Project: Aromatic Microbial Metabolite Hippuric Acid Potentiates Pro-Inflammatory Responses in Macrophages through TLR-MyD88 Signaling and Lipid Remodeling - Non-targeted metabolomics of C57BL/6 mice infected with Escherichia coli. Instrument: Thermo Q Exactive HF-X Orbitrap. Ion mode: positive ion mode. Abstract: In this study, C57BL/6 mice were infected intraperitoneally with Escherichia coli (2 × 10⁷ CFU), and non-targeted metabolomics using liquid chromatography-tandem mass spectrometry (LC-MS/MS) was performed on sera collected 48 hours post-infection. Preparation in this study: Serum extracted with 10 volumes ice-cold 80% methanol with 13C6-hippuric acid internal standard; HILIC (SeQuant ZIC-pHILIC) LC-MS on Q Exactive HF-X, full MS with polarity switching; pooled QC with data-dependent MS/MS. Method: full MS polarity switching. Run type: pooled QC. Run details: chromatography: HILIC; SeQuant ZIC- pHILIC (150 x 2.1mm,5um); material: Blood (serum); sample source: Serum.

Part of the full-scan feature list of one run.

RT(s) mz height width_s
966 455.8651 4.7e5 17
966 454.8462 4.0e5 21
966 95.2173 3.9e5 13
966 168.9643 3.7e5 15
966 301.1414 3.5e5 20
966 444.8742 3.2e5 15
966 234.9482 2.9e5 16
966 65.0131 2.8e5 17
966 593.8076 2.8e5 11
967 252.9288 6.6e6 17
967 144.9277 4.2e6 4
967 157.0839 1.3e6 19
967 579.8658 1.3e6 11
967 435.8559 1.3e6 16
967 466.8431 1.1e6 12
967 413.8607 9.2e5 13
967 413.8738 8.7e5 13
967 360.8788 8.5e5 13
967 499.8290 7.7e5 11
967 537.8749 6.5e5 12
967 239.0893 5.5e5 22
967 190.9543 4.5e5 17
967 622.3589 4.4e5 8
967 477.8473 3.4e5 9
967 633.3501 3.1e5 11
968 424.8649 6.4e6 16
968 402.8830 6.4e6 16
968 486.8654 4.3e6 16
968 548.8660 3.8e6 16
968 442.9015 3.5e6 17
968 632.8484 3.2e6 16
968 530.8294 2.9e6 15
968 610.8664 2.2e6 17
968 716.8309 1.9e6 15
968 654.8304 1.9e6 16
968 636.7938 1.7e6 15
968 663.8486 1.4e6 12
968 58.7286 1.2e6 18
968 674.8398 1.2e6 13
968 590.8571 1.0e6 13
968 212.0332 9.7e5 22
968 432.8382 9.5e5 28
968 58.7291 9.4e5 18
968 68.7265 9.1e5 17
968 685.8305 8.7e5 12
968 665.8214 7.3e5 12
968 68.7271 7.1e5 18
968 581.8388 6.7e5 12
968 448.8513 6.2e5 16
968 623.8299 6.1e5 8
968 528.8566 6.0e5 13
968 497.8563 5.5e5 13
968 539.8476 5.3e5 15
968 85.2192 5.1e5 16
968 420.8675 4.8e5 16
968 129.3805 4.4e5 12
968 335.1257 4.4e5 19
968 747.8310 4.3e5 13
968 128.5291 4.1e5 4
968 85.2201 4.1e5 16
968 516.8467 3.8e5 19
968 360.9233 3.6e5 17
968 320.9048 3.5e5 18
968 283.9440 3.0e5 25
968 687.8033 2.9e5 13
968 95.2182 2.7e5 18
969 128.9509 4.6e6 13
969 464.8835 4.3e6 16
969 286.8814 3.0e6 25
969 508.8476 2.2e6 15
969 314.9031 2.1e6 15
969 592.8298 2.0e6 15
969 358.8931 1.9e6 17
969 658.7758 1.9e6 13
969 614.8118 1.8e6 15
969 392.8457 1.6e6 22
969 128.9422 1.6e6 10
969 694.8490 1.5e6 16
969 676.8124 1.5e6 13
969 236.9224 1.4e6 18
969 705.8398 1.0e6 13
969 234.9112 8.9e5 17
969 234.9237 8.3e5 17
969 559.8571 7.4e5 13
969 720.7762 7.2e5 11
969 727.8221 6.6e5 6
969 128.9595 6.5e5 22
969 519.8387 6.5e5 10
969 217.1049 6.5e5 23
969 230.9468 5.3e5 18
969 517.8659 4.5e5 16
969 261.1312 3.2e5 15
969 476.8282 3.1e5 10
969 707.8122 3.0e5 8
970 168.9500 7.9e5 20
970 128.9469 7.1e5 21
970 274.9177 4.9e5 18
970 561.8296 4.7e5 16
970 169.9804 4.4e5 18
970 126.0549 3.5e5 4
